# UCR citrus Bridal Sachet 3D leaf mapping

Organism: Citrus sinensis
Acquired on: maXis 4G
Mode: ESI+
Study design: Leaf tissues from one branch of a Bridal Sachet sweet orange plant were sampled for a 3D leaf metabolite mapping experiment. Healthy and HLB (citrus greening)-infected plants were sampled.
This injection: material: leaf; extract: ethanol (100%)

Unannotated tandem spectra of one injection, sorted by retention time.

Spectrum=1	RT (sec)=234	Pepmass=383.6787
|mz|Height (%)|
|:-:|:-:|
|191.173|2|
|208.066|2|
|211.074|2|
|216.096|2|
|225.108|3|
|238.116|2|
|277.111|2|
|298.134|3|
|313.143|4|
|325.121|2|
|331.659|2|
|340.175|2|
|346.155|3|
|350.656|2|
|354.664|3|
|360.676|4|
|368.676|17|
|369.677|6|
|374.673|19|
|375.181|7|
|377.097|2|
|383.678|100|

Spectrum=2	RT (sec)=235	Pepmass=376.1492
|mz|Height (%)|
|:-:|:-:|
|115.057|3|
|130.062|13|
|131.063|4|
|161.012|3|
|170.055|6|
|177.114|2|
|214.045|3|
|235.064|2|
|259.090|2|
|273.096|3|
|283.095|3|
|283.120|3|
|289.069|2|
|311.111|3|
|312.122|3|
|314.126|3|
|347.094|2|
|353.157|3|
|361.183|2|
|362.364|2|
|367.152|3|
|376.149|100|

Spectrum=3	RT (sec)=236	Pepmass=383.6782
|mz|Height (%)|
|:-:|:-:|
|86.094|4|
|116.983|4|
|130.062|10|
|145.045|4|
|175.039|4|
|178.042|5|
|182.024|5|
|193.102|4|
|233.181|7|
|287.115|3|
|298.143|4|
|299.167|4|
|318.049|4|
|321.161|5|
|351.135|4|
|353.164|4|
|361.171|4|
|366.660|4|
|374.672|33|
|375.176|19|
|377.185|6|
|383.679|100|

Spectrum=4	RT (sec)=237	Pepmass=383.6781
|mz|Height (%)|
|:-:|:-:|
|117.087|8|
|163.111|8|
|168.915|9|
|173.098|7|
|195.020|8|
|195.081|11|
|235.078|9|
|241.048|8|
|252.062|7|
|252.099|11|
|253.117|8|
|269.106|8|
|282.111|11|
|287.126|10|
|307.060|7|
|322.222|7|
|338.119|9|
|354.677|7|
|364.152|7|
|368.690|7|
|374.682|13|
|383.677|100|

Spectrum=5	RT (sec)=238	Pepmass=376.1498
|mz|Height (%)|
|:-:|:-:|
|81.068|5|
|124.072|5|
|130.062|16|
|169.027|6|
|170.046|4|
|170.063|5|
|191.028|5|
|201.054|5|
|205.065|6|
|205.126|5|
|206.085|6|
|218.079|5|
|238.080|5|
|271.096|5|
|288.155|4|
|299.055|5|
|318.071|5|
|319.112|4|
|330.149|5|
|362.146|5|
|365.176|5|
|376.152|100|

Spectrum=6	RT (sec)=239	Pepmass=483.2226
|mz|Height (%)|
|:-:|:-:|
|95.047|8|
|102.051|9|
|121.097|15|
|125.051|10|
|181.130|9|
|191.180|11|
|215.174|9|
|217.191|9|
|221.144|10|
|245.154|10|
|273.077|11|
|310.215|9|
|324.155|9|
|356.168|8|
|367.290|10|
|383.211|8|
|403.233|8|
|406.696|12|
|427.210|8|
|437.186|14|
|481.244|9|
|483.221|100|

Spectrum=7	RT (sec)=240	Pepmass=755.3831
|mz|Height (%)|
|:-:|:-:|
|85.024|19|
|123.009|12|
|129.046|12|
|135.110|11|
|145.028|12|
|165.089|100|
|166.093|13|
|319.078|16|
|319.225|13|
|337.235|20|
|345.057|52|
|346.071|74|
|347.070|13|
|366.158|16|
|443.133|26|
|444.136|45|
|478.219|12|
|489.331|33|
|490.329|21|
|507.348|14|
|508.341|14|
|751.395|23|

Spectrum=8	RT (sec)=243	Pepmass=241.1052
|mz|Height (%)|
|:-:|:-:|
|83.086|8|
|150.065|4|
|153.091|7|
|161.129|6|
|172.950|8|
|191.140|5|
|223.135|6|
|241.104|100|

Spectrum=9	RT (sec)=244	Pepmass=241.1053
|mz|Height (%)|
|:-:|:-:|
|88.034|6|
|127.954|7|
|133.080|6|
|140.985|6|
|170.955|5|
|199.032|11|
|204.109|7|
|213.082|6|
|225.142|4|
|241.104|100|

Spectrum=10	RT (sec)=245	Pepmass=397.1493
|mz|Height (%)|
|:-:|:-:|
|89.061|6|
|123.110|6|
|124.986|7|
|127.038|9|
|135.080|8|
|159.115|6|
|176.138|6|
|197.114|8|
|207.153|6|
|216.089|7|
|264.117|6|
|265.200|8|
|268.119|13|
|283.121|12|
|311.157|12|
|325.132|21|
|334.167|10|
|361.260|7|
|371.176|7|
|377.660|8|
|379.146|8|
|397.148|100|

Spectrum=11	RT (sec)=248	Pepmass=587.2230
|mz|Height (%)|
|:-:|:-:|
|105.017|10|
|117.067|15|
|143.084|11|
|159.114|100|
|160.120|12|
|168.107|14|
|177.128|63|
|187.121|16|
|213.089|13|
|225.125|11|
|267.141|19|
|337.169|10|
|339.180|17|
|362.125|13|
|371.143|12|
|372.151|14|
|380.160|12|
|389.159|28|
|407.167|37|
|417.317|11|
|584.288|11|
|585.276|11|

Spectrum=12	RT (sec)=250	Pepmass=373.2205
|mz|Height (%)|
|:-:|:-:|
|130.999|5|
|171.100|4|
|185.014|4|
|203.108|6|
|209.033|6|
|217.194|4|
|237.033|5|
|251.077|4|
|265.026|4|
|271.054|6|
|284.144|7|
|289.076|5|
|293.139|4|
|295.135|5|
|325.114|5|
|330.124|10|
|335.255|6|
|364.159|6|
|364.709|8|
|365.650|6|
|371.256|8|
|373.220|100|

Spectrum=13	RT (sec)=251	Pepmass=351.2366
|mz|Height (%)|
|:-:|:-:|
|101.057|100|
|101.091|8|
|102.061|10|
|107.081|8|
|123.077|11|
|139.052|12|
|149.015|18|
|152.999|13|
|157.098|12|
|159.095|11|
|175.144|14|
|202.107|27|
|215.062|9|
|231.235|10|
|245.145|8|
|255.122|9|
|273.105|7|
|291.169|7|
|302.099|7|
|333.198|9|
|349.126|9|
|349.234|7|

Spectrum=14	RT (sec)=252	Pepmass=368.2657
|mz|Height (%)|
|:-:|:-:|
|99.042|8|
|101.055|100|
|102.062|8|
|118.094|11|
|157.114|8|
|175.039|14|
|191.034|10|
|192.916|6|
|201.014|11|
|202.100|9|
|217.144|6|
|217.167|9|
|219.014|7|
|257.187|11|
|275.206|8|
|277.213|7|
|297.105|6|
|326.080|9|
|326.680|11|
|349.147|7|
|351.238|33|
|352.244|10|

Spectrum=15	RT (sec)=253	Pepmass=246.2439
|mz|Height (%)|
|:-:|:-:|
|106.077|7|
|107.086|11|
|115.032|7|
|133.091|10|
|153.124|10|
|183.011|8|
|202.204|8|
|229.053|5|
|246.247|100|

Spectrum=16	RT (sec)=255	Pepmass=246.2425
|mz|Height (%)|
|:-:|:-:|
|124.081|69|
|171.089|72|
|172.173|69|
|198.941|63|
|202.081|75|
|202.218|100|
|228.224|63|

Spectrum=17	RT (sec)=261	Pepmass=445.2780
|mz|Height (%)|
|:-:|:-:|
|90.059|1|
|103.068|1|
|117.086|3|
|143.067|1|
|157.095|1|
|169.089|2|
|171.075|1|
|220.075|1|
|226.075|1|
|234.173|2|
|288.141|2|
|345.091|1|
|362.861|1|
|364.931|1|
|383.108|1|
|389.159|1|
|390.182|2|
|402.167|1|
|425.313|2|
|426.313|2|
|443.257|4|
|445.280|100|

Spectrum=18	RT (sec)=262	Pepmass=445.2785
|mz|Height (%)|
|:-:|:-:|
|115.073|1|
|117.090|3|
|127.040|1|
|145.063|1|
|159.120|1|
|175.129|1|
|193.132|1|
|199.091|1|
|199.112|1|
|217.033|1|
|224.133|1|
|233.184|1|
|257.106|1|
|280.129|1|
|293.078|1|
|355.165|1|
|364.176|1|
|411.304|1|
|425.314|3|
|426.320|1|
|443.262|3|
|445.279|100|

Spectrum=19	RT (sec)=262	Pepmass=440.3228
|mz|Height (%)|
|:-:|:-:|
|115.072|44|
|116.077|5|
|117.088|44|
|118.095|6|
|135.130|9|
|173.117|15|
|175.132|54|
|189.108|6|
|189.160|6|
|191.130|19|
|231.135|6|
|231.162|15|
|233.174|16|
|237.091|8|
|251.187|6|
|271.183|11|
|289.204|11|
|291.215|6|
|405.288|15|
|423.296|10|
|425.313|11|
|440.323|100|

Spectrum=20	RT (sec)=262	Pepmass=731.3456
|mz|Height (%)|
|:-:|:-:|
|115.047|3|
|207.057|4|
|237.087|3|
|243.143|4|
|271.183|3|
|290.257|4|
|331.099|4|
|350.247|3|
|353.099|4|
|364.100|3|
|369.285|3|
|390.359|4|
|407.206|3|
|408.224|4|
|466.651|3|
|471.222|5|
|569.294|16|
|570.294|8|
|633.265|5|
|711.183|4|
|729.333|7|
|731.347|100|

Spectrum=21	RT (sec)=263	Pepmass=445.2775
|mz|Height (%)|
|:-:|:-:|
|85.052|1|
|117.089|1|
|119.097|1|
|129.082|1|
|135.114|1|
|147.109|1|
|156.039|1|
|192.993|1|
|233.170|1|
|297.958|1|
|329.998|1|
|330.147|1|
|330.205|1|
|346.060|1|
|359.158|1|
|365.148|1|
|411.206|1|
|426.311|1|
|429.185|1|
|443.275|2|
|445.279|100|

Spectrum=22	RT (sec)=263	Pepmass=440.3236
|mz|Height (%)|
|:-:|:-:|
|115.074|58|
|117.087|82|
|173.111|13|
|175.132|66|
|176.138|13|
|231.153|16|
|233.175|32|
|234.176|8|
|245.006|7|
|289.205|9|
|290.207|11|
|291.219|9|
|303.176|6|
|346.060|10|
|347.044|7|
|388.977|5|
|405.277|22|
|423.305|20|
|424.312|8|
|425.304|6|
|425.321|6|
|440.322|100|

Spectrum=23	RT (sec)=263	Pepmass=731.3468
|mz|Height (%)|
|:-:|:-:|
|117.071|6|
|119.085|9|
|133.059|6|
|145.048|6|
|146.105|7|
|207.063|12|
|229.153|6|
|270.080|7|
|294.148|7|
|301.079|6|
|341.053|6|
|350.236|6|
|365.103|6|
|407.213|7|
|430.335|6|
|433.340|6|
|538.298|7|
|569.292|14|
|671.741|6|
|729.329|14|
|729.425|6|
|731.349|100|

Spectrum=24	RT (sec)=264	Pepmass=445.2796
|mz|Height (%)|
|:-:|:-:|
|118.089|1|
|177.005|1|
|179.824|1|
|181.134|1|
|233.176|1|
|239.118|1|
|255.161|1|
|267.180|1|
|304.026|1|
|333.155|1|
|343.189|1|
|345.175|1|
|350.259|1|
|359.089|1|
|375.180|1|
|395.800|1|
|399.174|1|
|425.015|1|
|428.251|1|
|443.270|2|
|445.279|100|

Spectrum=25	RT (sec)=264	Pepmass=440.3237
|mz|Height (%)|
|:-:|:-:|
|99.078|16|
|103.070|6|
|115.073|19|
|117.087|27|
|170.024|8|
|173.114|15|
|175.131|51|
|176.139|6|
|191.132|12|
|199.087|7|
|217.194|9|
|231.129|10|
|231.156|18|
|233.173|35|
|265.002|7|
|272.134|7|
|291.228|8|
|291.251|8|
|397.089|15|
|423.299|10|
|425.316|9|
|440.324|100|

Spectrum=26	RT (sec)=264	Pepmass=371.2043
|mz|Height (%)|
|:-:|:-:|
|135.118|7|
|145.025|7|
|187.067|5|
|207.035|5|
|217.013|6|
|218.995|6|
|221.090|5|
|226.051|5|
|237.091|5|
|256.064|6|
|271.062|5|
|280.911|5|
|286.090|5|
|305.117|6|
|311.178|6|
|314.081|9|
|317.065|7|
|318.123|6|
|342.072|19|
|360.089|10|
|369.225|8|
|371.204|100|

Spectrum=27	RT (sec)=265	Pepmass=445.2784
|mz|Height (%)|
|:-:|:-:|
|84.031|1|
|141.093|1|
|145.067|1|
|173.116|1|
|175.129|1|
|185.062|1|
|202.105|1|
|235.134|1|
|245.133|1|
|250.151|1|
|293.165|1|
|326.131|2|
|346.235|1|
|367.196|1|
|371.105|1|
|425.322|2|
|426.315|2|
|427.318|1|
|440.164|1|
|443.162|1|
|443.261|2|
|445.279|100|

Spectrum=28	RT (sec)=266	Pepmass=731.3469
|mz|Height (%)|
|:-:|:-:|
|127.035|3|
|131.048|4|
|131.095|3|
|182.991|3|
|183.101|3|
|207.063|5|
|241.092|3|
|270.157|3|
|349.250|3|
|350.237|3|
|396.118|3|
|457.215|6|
|471.239|5|
|523.289|3|
|569.301|19|
|570.304|4|
|571.301|4|
|633.273|4|
|727.377|4|
|728.391|3|
|729.347|6|
|731.345|100|

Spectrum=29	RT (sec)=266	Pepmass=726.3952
|mz|Height (%)|
|:-:|:-:|
|81.068|22|
|135.118|23|
|207.068|52|
|269.177|100|
|325.122|24|
|349.237|63|
|351.090|59|
|352.102|33|
|367.266|27|
|371.681|31|
|395.250|29|
|416.178|22|
|569.311|27|
|662.386|24|
|669.369|27|
|679.387|47|
|682.361|32|
|698.372|22|
|708.367|45|
|717.787|24|
|723.414|29|
|724.389|39|

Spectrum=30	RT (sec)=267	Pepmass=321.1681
|mz|Height (%)|
|:-:|:-:|
|115.071|7|
|117.034|9|
|122.951|7|
|173.022|6|
|174.094|3|
|178.040|7|
|195.105|9|
|206.078|4|
|216.095|12|
|236.087|7|
|238.072|3|
|238.922|4|
|239.084|5|
|280.095|7|
|294.939|6|
|318.332|3|
|321.170|100|

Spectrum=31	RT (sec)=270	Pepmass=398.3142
|mz|Height (%)|
|:-:|:-:|
|117.085|76|
|118.095|23|
|121.092|12|
|175.136|64|
|179.012|8|
|187.130|8|
|198.010|11|
|207.133|13|
|233.177|52|
|247.192|10|
|261.029|9|
|265.185|9|
|323.238|8|
|325.116|12|
|381.173|9|
|381.231|11|
|381.289|100|
|382.303|16|
|383.290|13|
|395.102|9|
|395.478|8|
|396.124|28|

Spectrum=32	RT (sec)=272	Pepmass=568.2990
|mz|Height (%)|
|:-:|:-:|
|99.040|100|
|101.019|10|
|117.068|9|
|127.043|18|
|133.101|14|
|154.055|16|
|161.123|12|
|173.126|16|
|185.020|15|
|237.028|12|
|282.098|11|
|297.975|9|
|347.041|11|
|347.171|38|
|347.209|17|
|356.085|11|
|438.074|9|
|457.203|9|
|459.853|9|
|523.293|12|
|559.099|10|
|568.300|69|

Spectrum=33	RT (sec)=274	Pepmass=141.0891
|mz|Height (%)|
|:-:|:-:|
|81.065|28|
|99.077|10|
|109.064|26|
|141.089|100|

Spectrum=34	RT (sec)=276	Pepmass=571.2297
|mz|Height (%)|
|:-:|:-:|
|85.023|2|
|105.068|1|
|115.052|1|
|117.066|8|
|127.037|2|
|145.047|1|
|146.105|1|
|147.052|3|
|159.026|1|
|159.115|23|
|160.118|4|
|171.115|1|
|177.126|5|
|183.114|1|
|201.134|1|
|231.050|1|
|305.163|3|
|323.178|20|
|324.182|4|
|527.238|2|
|569.291|7|
|571.229|100|

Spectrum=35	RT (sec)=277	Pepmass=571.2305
|mz|Height (%)|
|:-:|:-:|
|115.051|6|
|115.077|6|
|117.066|21|
|117.082|12|
|145.032|7|
|159.116|51|
|160.120|19|
|171.113|6|
|177.127|13|
|241.009|7|
|252.121|5|
|279.202|5|
|305.161|6|
|323.180|66|
|324.170|6|
|324.187|6|
|397.063|6|
|472.507|5|
|481.196|6|
|569.291|80|
|569.344|5|
|571.232|100|

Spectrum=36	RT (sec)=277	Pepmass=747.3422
|mz|Height (%)|
|:-:|:-:|
|96.090|10|
|121.098|15|
|159.120|9|
|185.039|11|
|241.103|10|
|300.057|10|
|321.154|9|
|339.151|11|
|342.101|9|
|343.129|9|
|347.092|19|
|349.243|15|
|363.093|13|
|421.135|10|
|479.008|11|
|493.152|17|
|499.213|13|
|522.198|9|
|535.198|9|
|661.267|58|
|662.295|14|
|747.343|100|

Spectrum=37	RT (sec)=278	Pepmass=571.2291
|mz|Height (%)|
|:-:|:-:|
|83.082|13|
|85.027|12|
|134.061|12|
|145.047|17|
|147.054|30|
|147.092|14|
|159.114|60|
|163.074|11|
|177.123|12|
|204.060|11|
|226.958|14|
|271.204|13|
|321.167|15|
|323.148|12|
|387.177|11|
|419.139|12|
|427.187|12|
|438.071|15|
|509.247|15|
|569.211|12|
|569.297|100|
|571.231|69|

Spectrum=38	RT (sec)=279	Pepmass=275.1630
|mz|Height (%)|
|:-:|:-:|
|115.050|93|
|135.113|61|
|161.087|100|
|175.126|79|
|183.107|68|
|187.979|89|
|196.124|79|
|203.113|86|
|212.953|54|
|227.139|82|

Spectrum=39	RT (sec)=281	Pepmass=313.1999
|mz|Height (%)|
|:-:|:-:|
|117.086|2|
|135.079|2|
|159.062|2|
|163.075|1|
|176.138|2|
|182.102|3|
|182.140|2|
|195.067|2|
|209.061|1|
|228.058|2|
|238.085|2|
|250.988|1|
|261.087|2|
|275.085|2|
|280.109|2|
|285.137|2|
|286.100|2|
|302.140|1|
|311.180|3|
|313.199|100|

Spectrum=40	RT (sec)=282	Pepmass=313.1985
|mz|Height (%)|
|:-:|:-:|
|95.042|2|
|101.091|2|
|123.113|2|
|131.042|5|
|137.031|2|
|158.092|2|
|160.140|1|
|179.143|1|
|183.100|1|
|184.986|1|
|245.098|1|
|283.031|1|
|291.901|1|
|294.209|1|
|311.186|2|
|313.199|100|

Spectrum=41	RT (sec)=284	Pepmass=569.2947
|mz|Height (%)|
|:-:|:-:|
|79.047|4|
|133.084|4|
|165.046|7|
|171.096|4|
|232.142|4|
|255.883|4|
|269.174|4|
|274.132|5|
|284.226|4|
|314.988|5|
|327.739|6|
|371.275|4|
|376.184|4|
|387.198|4|
|393.440|4|
|438.694|4|
|447.152|6|
|479.203|4|
|531.203|4|
|552.316|4|
|566.893|4|
|569.300|100|

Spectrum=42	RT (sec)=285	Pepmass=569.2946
|mz|Height (%)|
|:-:|:-:|
|151.108|6|
|177.110|9|
|189.804|5|
|240.152|5|
|241.096|5|
|245.036|7|
|246.974|6|
|253.164|5|
|293.143|6|
|301.101|6|
|309.171|7|
|315.042|17|
|317.042|8|
|325.026|9|
|326.030|8|
|349.112|6|
|443.038|7|
|472.224|5|
|503.083|5|
|507.141|5|
|567.289|7|
|569.294|100|

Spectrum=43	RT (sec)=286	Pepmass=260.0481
|mz|Height (%)|
|:-:|:-:|
|130.977|6|
|150.974|5|
|167.007|7|
|167.028|8|
|167.053|6|
|186.028|21|
|191.002|8|
|195.035|42|
|196.030|14|
|206.973|5|
|209.014|14|
|223.066|31|
|224.066|57|
|225.044|100|
|226.044|79|
|227.041|40|
|228.017|7|
|229.019|7|
|241.024|9|
|243.009|6|
|245.003|6|
|260.048|31|

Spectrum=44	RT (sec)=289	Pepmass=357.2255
|mz|Height (%)|
|:-:|:-:|
|167.040|3|
|169.012|6|
|177.055|3|
|191.887|3|
|194.011|7|
|194.191|4|
|195.033|4|
|207.110|3|
|224.106|3|
|240.946|3|
|263.202|3|
|280.126|3|
|287.122|4|
|288.931|3|
|294.995|3|
|301.088|3|
|311.052|6|
|329.066|21|
|330.073|9|
|344.076|3|
|344.135|4|
|357.224|100|

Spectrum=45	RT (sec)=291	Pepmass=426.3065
|mz|Height (%)|
|:-:|:-:|
|101.035|10|
|101.056|100|
|109.099|9|
|133.086|8|
|166.090|11|
|175.140|8|
|177.106|12|
|184.967|7|
|217.151|22|
|251.182|10|
|255.138|8|
|290.923|8|
|297.031|8|
|299.049|7|
|306.122|8|
|322.070|14|
|328.165|10|
|373.121|11|
|409.284|25|
|412.466|8|
|424.220|12|
|426.312|12|

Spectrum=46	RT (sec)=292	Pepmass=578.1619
|mz|Height (%)|
|:-:|:-:|
|290.040|5|
|290.069|5|
|300.032|5|
|308.030|5|
|318.092|5|
|349.230|7|
|357.069|5|
|371.063|40|
|372.068|11|
|374.093|4|
|377.084|7|
|378.318|5|
|379.071|9|
|380.067|6|
|386.084|24|
|386.122|5|
|387.089|13|
|395.098|9|
|419.027|5|
|435.050|5|
|446.810|6|
|578.167|100|

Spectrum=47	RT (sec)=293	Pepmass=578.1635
|mz|Height (%)|
|:-:|:-:|
|143.090|9|
|149.092|10|
|167.069|9|
|175.149|14|
|209.014|9|
|219.147|10|
|259.206|12|
|273.144|13|
|283.162|11|
|299.029|10|
|308.036|15|
|315.086|10|
|351.245|15|
|365.112|9|
|371.060|51|
|372.057|12|
|386.079|26|
|386.338|9|
|386.827|9|
|491.211|9|
|570.657|10|
|578.165|100|

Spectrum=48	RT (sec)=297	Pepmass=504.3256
|mz|Height (%)|
|:-:|:-:|
|85.019|7|
|107.082|4|
|163.146|5|
|166.073|5|
|205.012|5|
|233.086|5|
|239.096|5|
|279.132|4|
|283.187|5|
|288.060|5|
|288.189|4|
|293.142|5|
|355.137|5|
|410.980|6|
|420.026|4|
|430.690|5|
|483.366|5|
|485.155|6|
|491.235|4|
|501.308|21|
|502.311|12|
|504.322|100|

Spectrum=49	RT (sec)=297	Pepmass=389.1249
|mz|Height (%)|
|:-:|:-:|
|125.093|11|
|133.097|7|
|165.056|4|
|167.051|6|
|177.051|6|
|181.005|6|
|196.992|4|
|199.027|6|
|217.012|5|
|274.916|6|
|297.090|5|
|313.189|5|
|314.904|4|
|316.067|4|
|330.072|4|
|359.078|45|
|359.124|10|
|360.044|9|
|373.095|12|
|374.092|13|
|387.237|38|
|389.128|100|

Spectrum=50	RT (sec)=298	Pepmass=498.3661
|mz|Height (%)|
|:-:|:-:|
|81.062|6|
|101.096|8|
|115.067|13|
|117.090|76|
|118.091|12|
|174.114|16|
|175.131|82|
|176.134|7|
|193.058|8|
|203.178|7|
|222.280|12|
|232.162|8|
|233.176|33|
|249.164|12|
|291.213|10|
|423.219|7|
|441.267|7|
|453.177|8|
|482.338|14|
|483.352|24|
|487.375|7|
|498.366|100|

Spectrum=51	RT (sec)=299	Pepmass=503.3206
|mz|Height (%)|
|:-:|:-:|
|117.087|1|
|145.025|1|
|175.115|1|
|175.126|1|
|223.095|1|
|233.160|1|
|276.218|1|
|285.150|1|
|315.054|1|
|329.196|1|
|383.094|1|
|389.202|1|
|407.000|1|
|422.052|1|
|433.066|1|
|457.795|1|
|459.688|1|
|483.365|1|
|484.366|1|
|501.244|1|
|501.303|2|
|503.320|100|

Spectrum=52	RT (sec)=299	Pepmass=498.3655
|mz|Height (%)|
|:-:|:-:|
|115.073|41|
|117.089|88|
|175.131|60|
|176.135|14|
|191.017|7|
|231.157|6|
|233.175|24|
|241.175|8|
|247.088|7|
|267.102|7|
|291.221|10|
|309.225|9|
|329.106|8|
|405.269|7|
|431.174|8|
|437.145|6|
|463.327|14|
|481.342|8|
|483.354|18|
|486.218|7|
|495.313|6|
|498.366|100|

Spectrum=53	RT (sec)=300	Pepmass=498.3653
|mz|Height (%)|
|:-:|:-:|
|115.073|41|
|117.087|100|
|118.090|15|
|175.134|56|
|177.141|9|
|231.161|16|
|233.177|38|
|243.087|11|
|271.193|12|
|289.207|29|
|291.214|9|
|334.972|9|
|347.242|15|
|349.256|13|
|353.111|10|
|366.168|10|
|403.139|9|
|443.676|9|
|462.151|10|
|482.345|13|
|483.352|9|
|498.363|97|

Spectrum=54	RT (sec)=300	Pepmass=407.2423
|mz|Height (%)|
|:-:|:-:|
|95.082|3|
|101.053|5|
|131.083|5|
|133.083|4|
|225.078|4|
|240.056|3|
|243.111|5|
|247.086|4|
|256.129|5|
|275.184|5|
|281.075|5|
|285.185|4|
|288.191|3|
|289.222|7|
|317.126|6|
|323.059|6|
|342.097|4|
|359.123|6|
|372.262|4|
|376.130|4|
|405.223|37|
|407.243|100|

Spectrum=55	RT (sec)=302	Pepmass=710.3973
|mz|Height (%)|
|:-:|:-:|
|86.024|10|
|91.054|11|
|97.098|10|
|143.103|12|
|147.116|16|
|163.059|21|
|253.145|43|
|254.146|13|
|259.206|70|
|263.195|21|
|268.180|12|
|271.167|10|
|347.094|27|
|351.253|100|
|352.258|46|
|365.237|57|
|366.244|25|
|367.224|12|
|395.112|17|
|527.279|28|
|553.296|20|
|708.362|16|

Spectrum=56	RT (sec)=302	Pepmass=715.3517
|mz|Height (%)|
|:-:|:-:|
|119.083|5|
|173.149|4|
|175.110|4|
|177.128|5|
|201.133|5|
|259.091|7|
|259.206|5|
|328.652|6|
|352.252|9|
|362.271|5|
|364.158|5|
|387.126|5|
|493.147|7|
|553.299|12|
|554.307|6|
|577.230|5|
|610.255|5|
|712.321|9|
|712.799|6|
|713.316|9|
|713.367|5|
|715.355|100|

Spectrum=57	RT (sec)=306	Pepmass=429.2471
|mz|Height (%)|
|:-:|:-:|
|99.042|5|
|108.086|4|
|157.088|4|
|163.105|3|
|166.086|4|
|174.128|4|
|177.051|3|
|177.132|5|
|229.100|3|
|246.043|3|
|246.081|3|
|273.038|3|
|279.199|4|
|311.373|3|
|315.045|4|
|332.111|3|
|371.118|6|
|373.143|4|
|414.230|5|
|427.113|7|
|427.279|8|
|429.246|100|

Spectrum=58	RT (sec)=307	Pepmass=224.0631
|mz|Height (%)|
|:-:|:-:|
|121.035|3|
|122.038|3|
|131.086|2|
|148.820|3|
|149.021|100|
|150.024|4|
|151.024|2|
|167.036|4|
|177.053|64|
|178.059|6|
|181.050|2|
|194.997|2|
|209.009|3|

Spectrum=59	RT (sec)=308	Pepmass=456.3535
|mz|Height (%)|
|:-:|:-:|
|117.088|72|
|131.105|8|
|133.084|15|
|135.097|9|
|175.131|85|
|176.132|10|
|213.031|8|
|233.176|19|
|263.064|11|
|264.051|7|
|265.201|16|
|269.158|8|
|291.212|8|
|309.229|21|
|323.235|9|
|332.127|10|
|349.257|13|
|437.311|7|
|439.333|55|
|440.337|14|
|454.309|10|
|456.350|100|

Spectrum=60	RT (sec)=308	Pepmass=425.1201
|mz|Height (%)|
|:-:|:-:|
|101.057|66|
|115.073|100|
|133.090|64|
|172.018|52|
|173.119|38|
|197.128|30|
|202.169|42|
|233.005|31|
|247.170|34|
|271.048|36|
|315.117|38|
|329.176|34|
|338.021|27|
|354.927|34|
|367.091|53|
|395.072|39|
|404.152|28|
|410.096|72|
|413.462|33|
|422.323|44|
|422.692|38|
|423.160|58|

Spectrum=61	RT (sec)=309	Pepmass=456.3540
|mz|Height (%)|
|:-:|:-:|
|117.090|72|
|133.099|7|
|159.001|7|
|175.099|7|
|175.131|100|
|176.132|10|
|189.147|7|
|205.042|7|
|219.201|8|
|233.175|52|
|237.177|7|
|241.122|7|
|244.997|9|
|255.146|9|
|265.201|7|
|291.216|15|
|326.030|8|
|382.187|10|
|413.055|8|
|439.325|93|
|440.329|30|
|456.353|82|

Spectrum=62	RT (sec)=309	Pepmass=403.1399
|mz|Height (%)|
|:-:|:-:|
|151.013|6|
|165.011|6|
|167.029|8|
|183.028|17|
|191.068|6|
|208.031|8|
|211.022|20|
|226.049|30|
|241.073|92|
|242.073|6|
|283.055|6|
|311.080|7|
|323.056|10|
|327.085|9|
|341.102|7|
|355.077|7|
|370.106|7|
|373.090|34|
|374.099|9|
|387.108|16|
|388.113|7|
|403.142|100|

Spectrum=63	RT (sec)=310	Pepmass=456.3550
|mz|Height (%)|
|:-:|:-:|
|117.087|82|
|131.098|13|
|140.051|14|
|145.048|10|
|159.116|9|
|175.130|60|
|176.132|10|
|189.149|16|
|224.010|9|
|233.177|22|
|265.203|28|
|302.884|12|
|309.224|12|
|323.249|24|
|342.223|13|
|346.047|10|
|363.099|12|
|403.143|10|
|439.334|58|
|440.335|19|
|445.784|9|
|456.357|100|
